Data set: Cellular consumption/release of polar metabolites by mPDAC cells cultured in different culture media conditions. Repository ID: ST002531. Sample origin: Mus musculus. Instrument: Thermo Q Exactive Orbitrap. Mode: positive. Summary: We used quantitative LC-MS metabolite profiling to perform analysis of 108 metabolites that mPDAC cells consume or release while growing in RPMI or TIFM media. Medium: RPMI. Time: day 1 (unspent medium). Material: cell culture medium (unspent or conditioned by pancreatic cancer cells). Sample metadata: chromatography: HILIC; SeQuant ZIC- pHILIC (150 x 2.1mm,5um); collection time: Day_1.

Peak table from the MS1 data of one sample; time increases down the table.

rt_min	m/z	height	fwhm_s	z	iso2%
6.96	198.088	1.7e5	20	-	-
6.96	154.045	1.6e5	59	-	-
6.96	131.163	1.5e5	23	-	-
6.96	133.028	1.5e5	10	-	-
6.96	227.080	1.4e5	13	-	-
6.96	246.124	1.4e5	20	-	-
6.96	865.298	1.3e5	6	-	-
6.96	153.066	9.8e4	8	-	-
6.96	85.216	9.3e4	8	-	-
6.96	189.149	9.1e4	20	-	-
6.96	162.113	9.0e4	34	-	-
6.96	367.237	8.4e4	8	-	-
6.96	206.261	7.5e4	6	-	-
6.96	98.829	6.4e4	7	-	-
6.96	350.327	5.8e4	31	-	-
6.98	159.092	6.0e5	19	-	-
6.98	144.081	4.6e5	16	-	-
6.98	159.568	2.0e5	10	-	-
6.98	214.100	1.8e5	14	-	-
6.98	130.066	1.8e5	21	-	-
6.98	440.385	1.3e5	25	-	-
6.98	361.213	7.9e4	11	-	-
6.98	405.200	7.7e4	13	-	-
6.98	82.048	7.4e4	17	-	-
6.98	170.118	6.3e4	58	-	-
6.98	136.105	5.2e4	26	-	-
7.00	239.107	2.6e5	32	-	-
7.00	199.108	2.4e5	25	-	-
7.00	249.062	2.2e5	17	-	-
7.00	553.974	1.2e5	8	-	-
7.00	424.001	8.7e4	18	-	-
7.00	142.065	8.4e4	11	-	-
7.00	213.143	8.0e4	8	-	-
7.00	160.620	4.9e4	6	-	-
7.02	159.564	1.7e5	10	-	-
7.02	143.073	1.5e5	18	-	-
7.02	148.118	1.4e5	59	-	-
7.02	183.161	1.2e5	66	-	-
7.02	168.123	6.8e4	47	-	-
7.02	271.450	6.6e4	8	-	-
7.02	245.196	6.5e4	20	-	-
7.02	332.150	4.7e4	14	-	-
7.04	310.311	2.0e5	30	-	-
7.04	190.078	1.0e5	7	-	-
7.04	280.178	7.8e4	19	-	-
7.04	117.058	7.6e4	16	-	-
7.06	468.390	5.4e4	13	-	-
7.08	113.108	8.6e4	7	-	-
7.08	171.942	4.6e4	5	-	-
7.10	118.123	4.9e5	14	-	-
7.10	638.276	9.8e4	6	-	-
7.10	140.119	6.9e4	43	-	-
7.10	111.737	5.0e4	11	-	-
7.10	238.156	5.0e4	10	-	-
7.10	119.072	4.5e4	10	-	-
7.10	198.124	4.3e4	19	-	-
7.12	155.155	1.9e5	16	-	-
7.12	522.873	7.1e4	25	-	-
7.12	261.156	6.6e4	12	-	-
7.12	216.067	5.4e4	17	-	-
7.14	147.077	2.3e5	24	-	-
7.14	326.197	6.9e4	40	-	-
7.14	172.111	6.5e4	34	-	-
7.16	231.125	5.9e4	29	-	-
7.16	190.083	4.8e4	12	-	-
7.16	227.066	4.7e4	11	-	-
7.16	186.124	4.3e4	23	-	-
7.18	166.054	1.9e5	47	-	-
7.18	200.129	6.9e4	41	-	-
7.18	424.364	6.6e4	35	-	-
7.18	120.056	4.5e4	8	-	-
7.18	228.233	4.3e4	23	-	-
7.20	176.094	4.6e5	19	-	-
7.20	205.085	4.3e5	16	-	-
7.20	102.128	1.5e5	18	-	-
7.20	141.066	6.5e4	29	-	-
7.20	212.113	6.4e4	12	-	-
7.20	250.202	5.6e4	12	-	-
7.20	156.102	4.7e4	8	-	-
7.22	171.077	5.7e5	24	-	-
7.22	244.119	4.6e5	17	1	-
7.22	152.094	1.1e5	11	-	-
7.22	194.103	8.9e4	17	-	-
7.22	134.064	7.9e4	17	-	-
7.22	157.049	6.0e4	8	-	-
7.22	256.175	4.3e4	12	-	-
7.23	216.124	4.4e5	14	1	-
7.23	302.122	2.5e5	12	-	-
7.23	234.134	1.9e5	12	-	-
7.23	174.097	9.7e4	37	-	-
7.23	70.034	9.0e4	12	-	-
7.23	424.112	8.8e4	6	-	-
7.23	253.124	7.8e4	7	-	-
7.23	323.161	6.4e4	17	-	-
7.23	198.076	6.4e4	13	-	-
7.23	264.110	5.6e4	13	-	-
7.23	230.125	5.2e4	19	-	-
7.23	275.104	5.0e4	7	-	-
7.23	179.031	4.9e4	8	-	-
7.23	451.954	4.5e4	14	-	-
7.23	452.396	4.5e4	24	-	-
7.25	244.094	1.9e5	13	-	-
7.25	334.191	7.7e4	23	-	-
7.25	172.153	7.7e4	24	-	-
7.25	341.044	4.6e4	10	-	-
7.27	264.167	1.6e5	12	-	-
7.27	116.072	1.4e5	7	-	-
7.27	193.059	8.4e4	8	-	-
7.27	200.103	7.4e4	18	-	-
7.27	201.113	4.7e4	18	-	-
7.27	500.891	4.6e4	8	-	-
7.27	158.118	4.6e4	23	-	-
7.29	129.076	3.8e5	17	-	-
7.29	191.093	9.5e4	12	-	-
7.29	243.074	5.6e4	10	-	-
7.31	296.157	4.0e5	11	-	-
7.31	229.123	2.1e5	12	-	-
7.31	349.140	1.5e5	16	-	-
7.31	161.066	1.2e5	29	-	-
7.31	259.191	6.0e4	37	-	-
7.31	250.179	5.8e4	17	-	-
7.33	116.073	2.2e5	7	-	-
7.33	269.071	1.1e5	13	-	-
7.33	167.101	1.0e5	18	-	-
7.33	267.167	9.6e4	7	-	-
7.33	289.161	6.8e4	8	-	-
7.33	208.040	5.4e4	14	-	-
7.33	181.015	5.1e4	10	-	-
7.33	179.126	4.3e4	17	-	-
7.36	164.094	4.0e5	13	-	-
7.36	146.083	1.5e5	13	-	-
7.36	317.208	7.5e4	11	-	-
7.36	166.094	7.4e4	13	-	-
7.36	137.071	4.3e4	16	-	-
7.38	189.087	5.6e5	10	-	-
7.38	218.093	3.7e5	10	-	-
7.38	211.069	2.3e5	8	-	-
7.38	444.896	5.9e4	26	-	-
7.38	219.077	5.2e4	30	-	-
7.38	195.107	5.0e4	5	-	-
7.38	119.082	4.8e4	13	-	-
7.38	170.082	4.7e4	26	-	-
7.38	360.324	4.5e4	16	-	-
7.40	128.954	3.6e5	57	-	-
7.40	167.113	1.0e5	12	-	-
7.40	104.075	7.9e4	11	-	-
7.40	165.102	6.7e4	14	-	-
7.40	234.088	5.0e4	6	-	-
7.40	151.087	4.7e4	24	-	-
7.40	335.126	4.4e4	8	-	-
7.40	103.956	4.4e4	22	-	-
7.42	138.095	1.7e5	12	-	-
7.42	209.114	1.3e5	8	-	-
7.42	322.911	1.2e5	43	-	-
7.42	326.124	1.1e5	13	-	-
7.42	223.150	9.2e4	12	-	-
7.42	268.151	9.0e4	11	-	-
7.42	242.159	7.1e4	40	-	-
7.42	250.988	5.4e4	26	-	-
7.42	147.081	5.3e4	8	-	-
7.42	151.036	4.6e4	10	-	-
7.42	276.158	4.6e4	14	-	-
7.44	152.102	2.8e5	8	-	-
7.44	161.074	1.9e5	8	-	-
7.44	104.075	1.0e5	14	-	-
7.44	302.148	8.4e4	40	-	-
7.44	132.066	8.2e4	28	-	-
7.44	167.013	5.5e4	18	-	-
7.44	105.068	4.4e4	12	-	-
7.46	179.056	1.5e5	13	-	-
7.46	301.172	8.7e4	17	-	-
7.46	168.946	7.4e4	28	-	-
7.46	237.088	6.3e4	14	-	-
7.46	108.069	4.9e4	14	-	-
7.46	155.118	4.7e4	22	-	-
7.48	302.276	8.2e4	16	-	-
7.48	179.049	7.9e4	11	-	-
7.48	162.097	7.7e4	20	-	-
7.48	134.091	6.3e4	7	-	-
7.48	260.137	4.5e4	10	-	-
7.50	184.072	5.1e5	12	1	-
7.50	190.092	1.2e5	10	-	-
7.50	228.098	7.0e4	13	-	-
7.52	136.043	3.5e5	41	-	-
7.52	181.100	7.8e4	7	-	-
7.54	316.191	8.0e4	24	-	-
7.54	578.868	4.5e4	7	-	-
7.56	243.080	2.6e5	11	-	-
7.56	162.078	1.1e5	10	-	-
7.56	104.067	1.0e5	18	-	-
7.56	246.171	5.6e4	31	-	-
7.56	198.124	4.6e4	10	-	-
7.56	154.087	4.2e4	30	-	-
7.58	119.084	1.5e5	5	-	-
7.58	137.083	1.3e5	32	-	-
7.58	424.112	8.4e4	6	-	-
7.58	553.943	6.9e4	8	-	-
7.58	256.176	5.2e4	24	-	-
7.60	264.156	4.7e5	10	-	-
7.60	86.060	3.1e5	81	-	-
7.60	283.073	1.7e5	12	-	-
7.60	378.170	1.4e5	11	-	-
7.60	177.116	8.8e4	11	-	-
7.60	135.103	6.5e4	10	-	-
7.60	283.166	4.6e4	19	-	-
7.60	186.149	4.3e4	23	-	-
7.62	118.075	4.7e5	8	-	-
7.62	118.100	2.1e5	16	-	-
7.62	195.135	1.8e5	16	-	-
7.62	212.106	1.6e5	17	-	-
7.62	341.062	8.8e4	5	-	-
7.62	215.103	7.5e4	25	-	-
7.62	98.838	6.4e4	5	-	-
7.62	85.218	5.7e4	6	-	-
7.62	262.150	5.3e4	5	-	-
7.64	170.093	4.8e5	12	-	-
7.64	145.098	1.7e5	74	-	-
7.64	247.149	1.3e5	12	-	-
7.64	236.145	1.1e5	13	-	-
7.64	170.129	9.8e4	50	-	-
7.64	182.132	8.1e4	7	-	-
7.64	75.114	6.2e4	7	-	-
7.66	214.100	2.2e5	19	-	-
7.66	212.085	2.1e5	11	-	-
7.66	265.102	1.4e5	17	-	-
7.66	616.177	1.1e5	17	-	-
7.66	85.196	7.3e4	11	-	-
7.68	74.097	6.3e5	65	-	-
7.68	315.159	1.8e5	14	-	-
7.68	195.088	1.5e5	16	-	-
7.68	122.100	1.5e5	14	-	-
7.68	278.172	1.4e5	14	-	-
7.68	289.213	1.1e5	7	-	-
7.68	411.286	1.1e5	13	-	-
7.68	94.053	1.1e5	19	-	-
7.68	163.108	1.0e5	18	-	-
7.68	70.065	9.7e4	10	-	-
7.68	89.071	8.5e4	14	-	-
7.68	168.776	7.6e4	8	-	-
7.68	360.179	6.9e4	11	-	-
7.68	75.486	6.1e4	12	-	-
7.68	180.045	5.7e4	46	-	-
7.70	158.154	4.7e5	48	-	-
7.70	76.094	3.3e5	10	-	-
7.70	455.421	2.4e5	13	-	-
7.70	128.071	2.3e5	20	-	-
7.70	360.199	1.4e5	11	-	-
7.70	267.146	1.4e5	14	-	-
7.70	168.069	1.2e5	18	-	-
7.70	149.337	1.1e5	16	-	-
7.70	243.120	1.1e5	14	-	-
7.70	411.563	8.1e4	7	-	-
7.70	206.241	8.0e4	11	-	-
7.70	121.251	7.3e4	7	-	-
7.70	96.081	7.0e4	16	-	-
7.70	141.668	5.9e4	11	-	-
7.72	214.108	3.1e5	14	-	-
7.72	281.132	2.7e5	14	-	-
7.72	162.051	2.4e5	17	-	-
7.72	250.115	2.1e5	11	-	-
7.72	212.106	2.1e5	20	-	-
7.72	196.064	2.0e5	17	-	-
7.72	202.043	2.0e5	7	-	-
7.72	215.095	1.6e5	20	-	-
7.72	335.126	1.2e5	10	-	-
7.72	164.130	8.8e4	12	-	-
7.72	416.216	8.7e4	17	-	-
7.72	329.141	8.7e4	12	-	-
7.72	112.076	8.2e4	7	-	-
7.72	105.999	8.1e4	17	-	-
7.72	98.820	8.1e4	10	-	-
7.72	98.818	7.4e4	11	-	-
7.72	227.562	7.4e4	11	-	-
7.72	98.797	7.3e4	13	-	-
7.72	85.202	7.1e4	18	-	-
7.72	206.142	6.9e4	11	-	-
7.72	125.108	6.8e4	12	-	-
7.72	86.032	5.8e4	8	-	-
7.72	74.234	5.6e4	14	-	-
7.72	74.239	5.4e4	7	-	-
7.74	119.084	5.1e5	11	-	-
7.74	523.465	1.5e5	16	-	-
7.74	129.103	1.4e5	30	-	-
7.74	357.222	1.4e5	11	-	-
7.74	174.088	1.3e5	19	-	-
7.74	133.073	1.0e5	10	-	-
7.74	188.508	1.0e5	7	-	-
7.74	350.419	1.0e5	14	-	-
7.74	322.088	1.0e5	18	-	-
7.74	216.329	9.4e4	7	-	-
7.74	146.713	9.3e4	20	-	-
7.74	157.170	8.8e4	49	-	-
7.74	205.905	8.7e4	11	-	-
7.74	138.046	8.5e4	13	-	-
7.74	192.272	8.2e4	18	-	-
7.74	566.672	6.4e4	13	-	-
7.74	98.002	6.1e4	12	-	-
7.74	133.820	6.0e4	14	-	-
7.74	103.912	5.6e4	11	-	-
7.74	90.043	5.6e4	13	-	-
7.74	75.805	5.3e4	6	-	-
7.76	382.098	2.2e5	14	-	-
7.76	204.107	1.6e5	12	-	-
7.76	300.244	1.3e5	20	-	-
7.76	262.144	1.0e5	11	-	-
7.76	103.087	9.9e4	35	-	-
7.76	188.129	9.3e4	40	-	-
7.76	154.087	8.1e4	10	-	-
7.76	76.076	7.8e4	5	-	-
7.76	74.230	6.9e4	10	-	-
7.76	109.809	6.7e4	19	-	-
7.76	252.145	6.3e4	12	-	-
7.78	228.124	1.1e5	34	-	-
7.78	144.157	8.9e4	13	-	-
7.78	115.981	7.8e4	10	-	-
7.78	138.033	7.6e4	13	-	-
7.78	98.790	7.1e4	11	-	-
7.80	278.111	5.2e5	16	-	-
7.80	132.068	2.6e5	10	-	-
7.80	278.162	1.9e5	6	-	-
7.80	304.120	1.7e5	17	-	-
7.80	278.081	1.5e5	5	-	-
7.80	136.097	9.5e4	22	-	-
7.80	394.353	7.6e4	11	-	-
7.82	152.102	3.2e5	11	-	-
7.82	139.051	1.8e5	5	-	-
7.82	356.101	1.0e5	12	-	-
7.82	176.092	7.9e4	7	-	-
7.82	158.097	7.2e4	10	-	-
7.82	206.060	6.3e4	7	-	-
7.84	175.072	4.5e5	10	-	-
7.84	136.107	2.4e5	8	-	-
7.84	197.054	1.3e5	5	-	-
7.84	259.191	7.1e4	7	-	-
7.86	216.124	2.2e5	18	-	-
7.86	221.093	1.4e5	18	-	-
7.86	260.938	1.0e5	12	-	-
7.86	301.151	1.0e5	23	-	-
7.86	200.165	1.0e5	8	-	-
7.86	98.824	9.0e4	14	-	-
7.86	74.223	7.8e4	12	-	-
7.86	149.024	7.0e4	7	-	-
7.88	134.081	1.5e5	10	-	-
7.88	139.018	1.4e5	31	-	-
7.88	115.953	6.7e4	13	-	-
7.89	668.178	1.5e5	6	-	-
7.89	464.250	1.2e5	7	-	-
7.89	340.830	8.9e4	7	-	-
7.91	194.103	1.0e5	6	-	-
7.91	164.067	9.0e4	28	-	-
7.93	116.055	5.6e5	19	-	-
7.93	245.125	2.9e5	20	-	-
7.93	257.125	1.9e5	12	-	-
7.93	85.212	1.2e5	5	-	-
7.95	166.108	3.2e5	85	-	-
7.95	400.888	2.4e5	18	-	-
7.95	226.149	2.3e5	26	-	-
7.95	112.087	1.8e5	37	-	-
7.95	85.210	1.7e5	8	-	-
7.95	205.904	1.4e5	24	-	-
7.97	120.102	6.3e5	99	-	-
7.97	185.093	4.6e5	24	-	-
7.97	182.112	4.3e5	14	-	-
7.97	136.106	2.5e5	11	-	-
7.97	463.700	2.1e5	11	-	-
7.97	753.791	2.0e5	17	-	-
7.97	98.836	1.8e5	9	-	-
7.97	165.105	1.7e5	14	-	-
7.97	133.073	1.6e5	20	-	-
7.97	360.175	1.5e5	17	-	-
7.99	215.100	5.2e5	11	-	-
7.99	638.275	4.2e5	15	-	-
7.99	194.048	3.6e5	12	-	-
7.99	586.857	3.1e5	13	-	-
7.99	453.406	2.9e5	14	-	-
7.99	341.046	2.4e5	17	-	-
7.99	250.891	2.4e5	9	-	-
7.99	469.812	2.4e5	19	-	-
7.99	128.709	2.1e5	15	-	-
7.99	216.327	2.0e5	14	-	-
7.99	753.778	2.0e5	18	-	-
7.99	197.556	1.9e5	19	-	-
7.99	89.217	1.8e5	17	-	-
7.99	192.272	1.8e5	20	-	-
7.99	92.482	1.7e5	19	-	-
7.99	464.306	1.7e5	9	-	-
7.99	165.625	1.7e5	17	-	-
7.99	85.261	1.7e5	15	-	-
7.99	94.785	1.6e5	14	-	-
7.99	287.218	1.6e5	17	-	-
7.99	312.402	1.6e5	18	-	-
7.99	260.833	1.5e5	13	-	-
7.99	90.458	1.4e5	6	-	-
7.99	81.562	1.4e5	19	-	-
7.99	541.362	1.3e5	15	-	-
7.99	85.207	1.2e5	8	-	-
8.01	122.085	6.0e5	8	-	-
8.01	332.176	5.0e5	13	-	-
8.01	237.197	4.6e5	414	-	-
8.01	160.035	2.9e5	10	-	-
